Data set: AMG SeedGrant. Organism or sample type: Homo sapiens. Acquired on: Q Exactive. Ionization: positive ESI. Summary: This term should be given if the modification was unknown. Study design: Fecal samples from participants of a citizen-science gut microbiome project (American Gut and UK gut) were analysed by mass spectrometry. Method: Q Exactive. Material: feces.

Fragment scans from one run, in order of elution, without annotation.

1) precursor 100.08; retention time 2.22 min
83.0860=16; 88.0047=13; 88.0234=2; 89.0023=25; 97.0100=9;
98.0076=18; 100.0760=100

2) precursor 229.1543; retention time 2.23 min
86.0969=44; 94.0292=1; 116.0708=100; 229.1544=28

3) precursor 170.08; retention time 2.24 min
79.0547=5; 81.0704=20; 96.0811=22; 98.0967=7; 109.0650=8;
124.0396=4; 124.0757=100; 127.0753=7; 142.0861=5; 170.0809=34

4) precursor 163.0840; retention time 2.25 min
75.0269=7; 80.9455=10; 87.0446=2; 97.0287=3; 98.9557=3;
107.0857=3; 116.9663=27; 135.0807=3; 139.9820=100; 163.0847=12

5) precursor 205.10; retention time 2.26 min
131.0245=6; 140.0297=12; 144.0806=4; 145.0219=23; 146.0598=32;
154.0271=44; 159.0916=5; 167.0350=16; 176.0403=6; 188.0704=100

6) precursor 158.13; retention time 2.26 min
97.0079=13; 100.0760=55; 102.0917=5; 106.9922=22; 111.9687=8;
112.0759=4; 112.1122=4; 125.0025=46; 140.1067=15; 141.1020=100

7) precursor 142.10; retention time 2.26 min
90.9480=2; 100.0760=50; 101.0793=100; 113.9638=13; 131.9741=5

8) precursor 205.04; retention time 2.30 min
131.0244=4; 140.0298=11; 144.0805=4; 145.0219=23; 146.0598=30;
154.0272=40; 159.0917=5; 167.0350=14; 176.0402=6; 188.0704=100

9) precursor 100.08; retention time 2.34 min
83.0861=12; 88.0048=8; 89.0024=18; 90.0553=6; 97.0098=7;
98.0077=12; 100.0760=100

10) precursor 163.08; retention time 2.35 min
75.0269=3; 80.9456=11; 98.9560=3; 116.9663=29; 135.0804=1;
139.9820=100

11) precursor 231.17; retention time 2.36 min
86.0969=100; 118.0864=15; 129.1025=23; 132.1018=39; 147.1127=19;
171.1018=15; 185.1643=17; 195.1015=19; 213.1122=28; 231.1704=99

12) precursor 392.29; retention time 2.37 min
113.1331=2; 149.0231=100; 150.0265=53; 167.0336=26; 168.0371=11;
280.1638=3

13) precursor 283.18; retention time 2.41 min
87.0445=2; 89.0601=100; 107.0705=3; 133.0859=72; 151.0959=2;
177.1119=21; 181.0496=1; 195.1227=4; 239.1486=5

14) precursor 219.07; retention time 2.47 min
139.0512=6; 146.0411=16; 155.0462=4; 159.0486=9; 161.0645=10;
168.0542=56; 181.0620=23; 190.0672=100; 196.0671=3; 219.0698=92

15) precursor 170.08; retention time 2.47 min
81.0704=17; 93.0213=16; 96.0811=15; 98.0968=12; 109.0160=46;
109.0650=12; 124.0394=49; 124.0757=100; 127.0754=12; 170.0809=33

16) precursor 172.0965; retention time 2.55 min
83.0496=2; 83.0860=11; 98.0969=3; 126.0914=100; 172.0966=46

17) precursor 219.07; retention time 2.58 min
87.0444=3; 139.0515=8; 146.0410=17; 155.0460=4; 159.0487=12;
161.0642=12; 168.0541=57; 181.0618=27; 190.0671=100; 219.0697=99

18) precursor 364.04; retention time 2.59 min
177.9921=13; 192.0072=4; 196.0025=13; 218.0233=31; 219.0318=4;
246.0543=3; 250.0131=3; 262.0130=100; 320.0547=27; 364.0448=30

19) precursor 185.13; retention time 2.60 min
83.0860=16; 99.0445=2; 109.0286=3; 125.0595=3; 126.0914=100;
127.0389=2; 139.0751=3; 167.1065=2; 168.1016=8; 185.1283=45

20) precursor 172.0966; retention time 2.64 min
83.0498=1; 83.0860=11; 98.0968=3; 126.0914=100; 172.0966=43

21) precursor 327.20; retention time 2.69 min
87.0445=3; 89.0601=100; 107.0705=2; 133.0858=96; 177.1118=29;
210.1119=2; 221.1381=4; 239.1484=6; 283.1744=6; 327.2004=54

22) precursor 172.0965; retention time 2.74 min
83.0497=2; 83.0860=11; 98.0968=3; 126.0914=100; 172.0966=45

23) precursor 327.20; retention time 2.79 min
87.0446=1; 89.0601=100; 133.0858=91; 177.1119=24; 221.1379=3;
239.1482=5; 283.1747=6; 327.2005=51

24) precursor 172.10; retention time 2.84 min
83.0497=2; 83.0860=10; 98.0967=3; 126.0914=100; 148.9771=2;
172.0966=42

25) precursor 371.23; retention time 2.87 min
87.0445=3; 89.0602=100; 131.0703=2; 133.0859=90; 177.1119=32;
221.1381=5; 239.1486=2; 283.1749=5; 327.2004=4; 371.2271=40

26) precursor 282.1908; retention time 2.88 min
87.0447=1; 89.0601=61; 131.0697=1; 133.0859=37; 177.1119=36;
265.1640=10; 282.1907=100

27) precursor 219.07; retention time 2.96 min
139.0515=7; 146.0336=7; 146.0415=10; 155.0462=5; 159.0488=12;
161.0644=10; 168.0541=53; 181.0619=28; 190.0672=100; 219.0699=87

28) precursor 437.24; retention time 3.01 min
124.0757=9; 138.0911=4; 206.1169=2; 252.0684=11; 268.0988=2;
270.0789=6; 296.0948=4; 300.0891=8; 312.0889=2; 314.1050=100

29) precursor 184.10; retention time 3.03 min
95.0859=2; 96.0812=2; 110.0603=6; 122.0966=4; 124.0758=84;
138.0912=21; 149.0595=1; 156.1014=2; 166.0861=30; 184.0966=100

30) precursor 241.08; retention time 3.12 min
146.0411=14; 159.0489=15; 161.0644=15; 168.0541=37; 181.0619=39;
190.0672=47; 203.0750=55; 212.0802=71; 218.0803=13; 241.0829=100

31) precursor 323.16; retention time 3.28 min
103.0392=4; 124.0757=11; 136.0755=2; 164.0703=41; 182.0809=100;
305.1486=1; 323.1593=2

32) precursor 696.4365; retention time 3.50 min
81.0340=10; 83.0496=6; 87.0445=17; 89.0602=100; 131.0703=8;
133.0859=96; 177.1120=38; 221.1375=10; 679.4102=50; 696.4369=44

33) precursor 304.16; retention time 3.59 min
100.0760=90; 187.0864=21; 189.0655=27; 213.0654=21; 231.0760=100;
258.1116=8; 258.1324=4; 262.1545=27; 286.1269=3; 286.1543=58

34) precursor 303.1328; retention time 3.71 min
103.0392=2; 180.1012=1; 214.1235=1; 229.1331=5; 257.1281=100;
259.1436=6; 285.1227=13; 303.1334=50

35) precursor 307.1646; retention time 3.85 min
122.0600=8; 138.0911=14; 140.1068=10; 150.0547=32; 164.0704=10;
244.1328=10; 272.1275=43; 289.1541=100; 290.1380=57; 307.1645=45

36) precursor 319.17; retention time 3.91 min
124.0757=5; 148.0755=60; 150.0909=5; 166.0860=100; 168.1015=9;
194.0809=44; 231.1487=7; 273.1592=62; 291.1697=15; 301.1539=61

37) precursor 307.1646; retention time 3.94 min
122.0599=7; 138.0912=17; 140.1066=9; 150.0547=30; 164.0701=11;
244.1331=8; 272.1275=33; 289.1540=100; 290.1379=36; 307.1644=48

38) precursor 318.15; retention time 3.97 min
100.0760=7; 189.0656=3; 203.0448=100; 245.0553=14; 245.0917=10;
247.0707=3; 262.1543=4; 276.1340=4; 300.1696=6; 301.1095=3

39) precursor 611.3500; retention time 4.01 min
81.0339=4; 83.0496=3; 89.0601=4; 133.0857=3; 301.1538=8;
343.1650=7; 344.1722=20; 468.2483=65; 593.3322=100; 611.3430=52

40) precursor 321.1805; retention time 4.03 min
108.0810=20; 126.0913=29; 150.0912=44; 168.1017=100; 178.0860=51;
196.0966=37; 275.1748=53; 293.1853=24; 303.1696=86; 321.1802=60

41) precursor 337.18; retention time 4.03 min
83.0859=1; 103.0394=1; 108.0809=10; 124.0756=1; 126.0915=5;
150.0912=21; 168.1017=100; 233.1647=3; 275.1749=35; 293.1854=45

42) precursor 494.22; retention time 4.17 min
87.0445=3; 89.0601=9; 133.0858=8; 172.1119=4; 177.1121=4;
216.1381=6; 242.1171=11; 259.1437=100; 477.2003=5; 494.2261=74

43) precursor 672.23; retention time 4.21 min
103.0393=9; 166.0860=7; 180.1017=83; 216.1017=7; 250.0892=40;
291.1698=6; 294.0788=17; 303.1698=100; 503.1586=10; 547.1489=9

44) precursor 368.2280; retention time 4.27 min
87.0446=4; 103.0393=100; 119.0704=4; 147.0649=15; 163.0962=4;
169.1221=23; 191.0912=25; 209.1017=4; 275.1845=5; 333.1903=12

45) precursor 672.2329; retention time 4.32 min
124.0756=4; 180.1017=78; 216.1014=5; 250.0892=31; 291.1699=4;
294.0788=18; 303.1698=100; 375.1735=5; 503.1584=10; 547.1480=6

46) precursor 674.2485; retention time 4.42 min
168.1017=5; 180.1017=100; 218.1174=8; 252.1052=12; 293.1855=10;
303.1699=5; 305.1854=19; 343.2010=15; 377.1889=16; 421.1786=8

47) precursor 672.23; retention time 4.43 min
103.0393=5; 180.1017=93; 250.0893=20; 291.1698=7; 294.0789=11;
303.1699=100; 341.1850=6; 375.1734=8; 503.1587=6; 547.1481=5

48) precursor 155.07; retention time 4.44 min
95.0495=100; 97.0651=10; 109.1014=5; 112.0521=4; 113.9638=16;
123.0442=5; 125.0597=14; 127.0754=23; 131.9742=9; 155.0701=34

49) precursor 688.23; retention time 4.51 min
81.0340=5; 89.0602=4; 103.0392=6; 133.0858=4; 205.1094=9;
206.1173=46; 238.0893=19; 329.1854=100; 519.1536=5; 563.1431=9

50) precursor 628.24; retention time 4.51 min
89.0601=8; 133.0859=6; 180.1017=73; 250.0892=27; 291.1696=11;
292.1730=5; 294.0786=7; 303.1698=100; 459.1693=7; 503.1591=10

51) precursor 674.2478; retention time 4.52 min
180.1016=100; 181.1053=5; 218.1175=5; 252.1057=6; 293.1859=8;
303.1698=15; 304.1732=7; 305.1849=19; 343.2011=8; 377.1885=9

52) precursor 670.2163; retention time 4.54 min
166.0860=18; 216.1015=19; 259.1072=29; 277.0999=17; 301.1540=29;
303.0791=100; 317.0946=16; 485.1480=70; 529.1380=61; 626.2269=18

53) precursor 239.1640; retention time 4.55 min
89.0600=24; 109.1016=19; 121.1015=28; 123.0805=100; 137.0957=18;
161.1324=20; 175.1480=17; 203.1431=23; 221.1535=49; 239.1629=38

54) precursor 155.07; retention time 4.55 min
81.0340=3; 95.0495=100; 97.0651=10; 112.0521=4; 113.9638=13;
123.0441=4; 125.0597=12; 127.0753=25; 131.9742=8; 155.0701=34

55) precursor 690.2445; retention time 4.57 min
126.0911=3; 133.0855=3; 206.1173=100; 207.1207=3; 303.1690=4;
312.0896=5; 329.1855=16; 330.1886=8; 331.2006=49; 565.1481=3

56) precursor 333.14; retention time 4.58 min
103.0390=5; 229.1333=23; 271.1436=100; 273.1228=72; 275.1089=4;
287.2002=10; 289.1539=59; 297.1825=10; 315.1324=28; 315.1938=24

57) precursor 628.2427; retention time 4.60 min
124.0756=5; 166.0862=5; 180.1017=75; 210.0869=4; 250.0892=27;
291.1696=5; 294.0790=8; 303.1699=100; 459.1690=7; 503.1585=9

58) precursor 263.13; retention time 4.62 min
161.0597=2; 175.1117=4; 179.0337=90; 199.1115=3; 205.1222=1;
217.1220=20; 235.1331=2; 245.1170=5; 245.1536=4; 263.1274=100

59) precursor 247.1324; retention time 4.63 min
105.0702=14; 117.0699=11; 131.0855=28; 143.0855=11; 145.1010=100;
173.0960=41; 173.1322=52; 183.1167=11; 201.1272=37; 247.1325=62

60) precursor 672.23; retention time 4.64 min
124.0754=5; 166.0860=9; 180.1017=87; 250.0891=9; 291.1699=11;
303.0793=7; 303.1699=100; 485.1488=4; 529.1379=3; 547.1491=4

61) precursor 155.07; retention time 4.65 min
81.0340=3; 95.0495=100; 97.0651=10; 112.0521=4; 113.9639=11;
123.0441=4; 125.0597=14; 127.0753=25; 131.9742=6; 155.0701=36

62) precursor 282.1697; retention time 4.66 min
125.0598=2; 173.1329=5; 191.1062=7; 201.1270=6; 219.1380=13;
246.1567=2; 247.1325=100; 264.1663=3; 265.1431=9; 282.1690=41

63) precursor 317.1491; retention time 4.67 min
229.1331=51; 255.1478=9; 257.1282=28; 263.1626=5; 271.1434=50;
281.1736=6; 289.1540=100; 299.1378=84; 299.1990=10; 317.1478=60

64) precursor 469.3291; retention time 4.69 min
95.0859=25; 159.1166=25; 173.1325=28; 187.1480=31; 199.1479=39;
201.1635=41; 205.1584=63; 405.3147=28; 451.3224=60; 469.3343=100

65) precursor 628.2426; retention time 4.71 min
166.0860=6; 180.1016=86; 250.0891=32; 291.1696=11; 303.1697=100;
338.0799=6; 375.1729=8; 459.1690=7; 487.1486=10; 503.1584=11

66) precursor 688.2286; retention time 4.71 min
81.0338=3; 89.0602=3; 124.0756=3; 133.0858=3; 205.1093=11;
206.1173=34; 238.0892=19; 329.1853=100; 519.1540=5; 563.1431=7

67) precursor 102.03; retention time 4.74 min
79.0184=100; 84.0448=2; 88.0236=76; 91.0014=2; 97.0287=5

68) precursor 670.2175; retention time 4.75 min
216.1014=15; 259.1073=35; 277.1000=12; 303.0793=100; 304.0869=14;
317.0948=18; 438.1106=14; 482.1006=14; 485.1483=78; 529.1381=64

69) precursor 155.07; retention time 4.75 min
81.0340=3; 95.0495=100; 97.0651=11; 112.0521=4; 113.9639=13;
123.0441=5; 125.0597=14; 127.0754=23; 131.9742=6; 155.0701=40

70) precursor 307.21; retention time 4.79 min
96.0448=2; 100.0761=10; 141.1021=80; 142.0865=3; 166.1338=39;
167.1178=61; 177.0546=2; 234.1234=100; 261.1483=10; 307.2130=37

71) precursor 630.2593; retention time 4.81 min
168.1017=4; 180.1017=100; 218.1173=7; 252.1053=6; 293.1856=12;
305.1854=27; 338.0799=10; 343.2011=15; 377.1890=15; 487.1490=6

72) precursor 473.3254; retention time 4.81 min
173.1325=29; 187.1479=47; 199.1486=24; 201.1635=26; 391.2986=85;
409.3114=30; 419.2953=33; 437.3047=69; 455.3166=60; 473.3277=100

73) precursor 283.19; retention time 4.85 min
191.1065=5; 201.1635=4; 205.1586=9; 219.1021=3; 219.1740=19;
247.0970=3; 247.1690=45; 265.1057=4; 265.1795=100; 283.1927=7

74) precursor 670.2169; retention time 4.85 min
216.1016=13; 259.1072=36; 301.1542=17; 303.0793=100; 304.0868=13;
317.0947=18; 438.1117=17; 482.1011=15; 485.1483=86; 529.1382=70

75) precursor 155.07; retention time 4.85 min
95.0495=100; 96.0573=3; 97.0651=10; 112.0521=4; 113.9639=9;
123.0441=4; 125.0598=15; 127.0754=24; 131.9742=5; 155.0701=38

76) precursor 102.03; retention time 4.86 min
79.0184=100; 84.0450=1; 85.0287=1; 88.0236=72; 97.0287=5

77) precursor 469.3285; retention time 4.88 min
165.0911=24; 181.0494=31; 187.1478=24; 199.1480=43; 201.1633=36;
205.1583=87; 207.1008=24; 405.3167=33; 451.3214=100; 469.3338=73

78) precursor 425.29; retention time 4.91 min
99.0445=23; 109.1015=54; 137.0596=28; 155.0701=32; 235.1689=44;
353.2472=28; 371.2593=41; 389.2703=46; 407.2801=50; 425.2921=100

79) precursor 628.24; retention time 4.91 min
89.0600=4; 124.0754=4; 166.0860=9; 180.1017=82; 250.0894=10;
259.1063=3; 291.1698=12; 303.1699=100; 485.1487=15; 503.1594=6

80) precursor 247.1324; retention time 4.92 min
124.0869=26; 131.0854=22; 143.0855=21; 145.1011=85; 159.0805=21;
173.0961=100; 173.1323=73; 201.1273=66; 229.1221=47; 247.1331=88

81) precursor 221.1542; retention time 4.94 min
107.0857=13; 119.0856=23; 121.1012=12; 133.1012=13; 161.1324=62;
175.1116=20; 175.1481=24; 185.1324=25; 203.1429=40; 221.1532=100

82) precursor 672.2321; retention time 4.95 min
180.1017=97; 250.0896=14; 259.1075=23; 303.0793=66; 303.1699=100;
304.0865=12; 317.0937=9; 482.1027=10; 485.1485=41; 529.1376=45

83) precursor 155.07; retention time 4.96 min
81.0340=3; 95.0495=100; 97.0651=9; 112.0521=4; 113.9639=8;
123.0441=4; 125.0597=13; 127.0754=23; 131.9742=4; 155.0701=37

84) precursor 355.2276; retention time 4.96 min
171.1164=8; 203.1064=7; 213.1637=6; 217.0861=7; 273.1847=18;
285.1480=9; 295.2052=6; 299.1638=6; 337.2144=13; 355.2261=100

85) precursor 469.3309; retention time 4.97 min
187.1480=48; 199.1479=34; 201.1635=46; 205.1584=39; 219.1739=26;
405.3149=74; 407.3307=33; 423.3264=26; 451.3205=63; 469.3315=100

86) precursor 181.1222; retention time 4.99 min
93.0702=3; 95.0858=3; 107.0859=7; 121.1013=7; 135.0804=4;
135.1168=11; 145.1010=3; 163.1115=11; 163.1485=3; 181.1221=100

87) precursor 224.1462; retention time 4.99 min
77.0059=8; 81.0007=3; 95.0163=24; 115.0573=4; 133.0679=100;
151.0784=11; 200.9716=5; 201.1303=85; 219.1405=5; 224.1465=5

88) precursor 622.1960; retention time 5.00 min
89.0602=3; 336.1463=22; 337.1537=7; 352.1652=58; 353.1468=6;
363.1569=3; 369.1263=100; 396.1372=5; 397.1449=13; 622.1960=58

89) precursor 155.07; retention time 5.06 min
81.0341=4; 95.0495=100; 97.0651=10; 112.0520=4; 113.9639=8;
123.0441=4; 125.0597=13; 127.0754=25; 131.9742=3; 155.0701=39

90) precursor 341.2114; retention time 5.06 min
107.0859=21; 121.0648=18; 147.0803=86; 159.0801=12; 161.0957=14;
173.0959=61; 267.1739=86; 295.2052=21; 323.1996=48; 341.2102=100

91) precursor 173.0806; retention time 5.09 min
81.0340=91; 85.0651=33; 87.0446=33; 95.0495=74; 97.0287=57;
99.0444=53; 113.0599=100; 127.0753=51; 141.0545=65; 173.0803=79

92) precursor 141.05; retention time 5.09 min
81.0340=32; 81.0704=4; 85.0653=3; 95.0494=2; 95.0859=5;
97.0651=2; 100.0760=27; 109.0286=100; 111.0443=5; 113.0599=24

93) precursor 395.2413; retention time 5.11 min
95.0495=8; 99.0444=15; 155.0700=94; 173.0809=15; 205.1064=8;
323.1999=7; 341.2105=18; 359.2207=27; 377.2307=15; 395.2398=100

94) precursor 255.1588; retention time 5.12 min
107.0858=19; 177.1276=18; 181.0855=26; 195.1387=28; 199.0961=25;
209.1533=27; 219.1382=51; 237.1477=76; 237.1846=20; 255.1578=100

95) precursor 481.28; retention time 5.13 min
103.0393=52; 115.0758=41; 117.0911=35; 133.0862=30; 327.1675=32;
391.2251=31; 409.2367=48; 427.2458=58; 445.2563=100; 463.2665=91

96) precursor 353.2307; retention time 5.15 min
95.0858=4; 155.0703=4; 205.1217=5; 271.2058=5; 275.1988=4;
299.1996=14; 317.1737=4; 317.2101=15; 335.2211=14; 353.2295=100

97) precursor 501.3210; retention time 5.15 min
187.1481=47; 189.1633=41; 201.1635=37; 205.1585=100; 231.1374=65;
419.2932=90; 437.3047=85; 455.3154=37; 483.3119=44; 501.3258=33

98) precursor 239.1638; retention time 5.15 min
95.0859=37; 109.1014=31; 119.0852=26; 161.1325=45; 175.1481=27;
185.1325=30; 193.1583=28; 203.1430=51; 221.1534=100; 239.1638=66

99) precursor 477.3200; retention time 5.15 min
81.0703=45; 89.0602=43; 95.0860=38; 99.0808=58; 133.0860=46;
285.1843=71; 303.1945=41; 423.2889=49; 441.3004=61; 459.3094=100

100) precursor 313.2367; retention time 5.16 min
99.0807=11; 109.1014=6; 135.1167=7; 141.1271=13; 161.1323=8;
163.1111=6; 169.1221=13; 277.2156=47; 295.2262=100; 313.2398=14
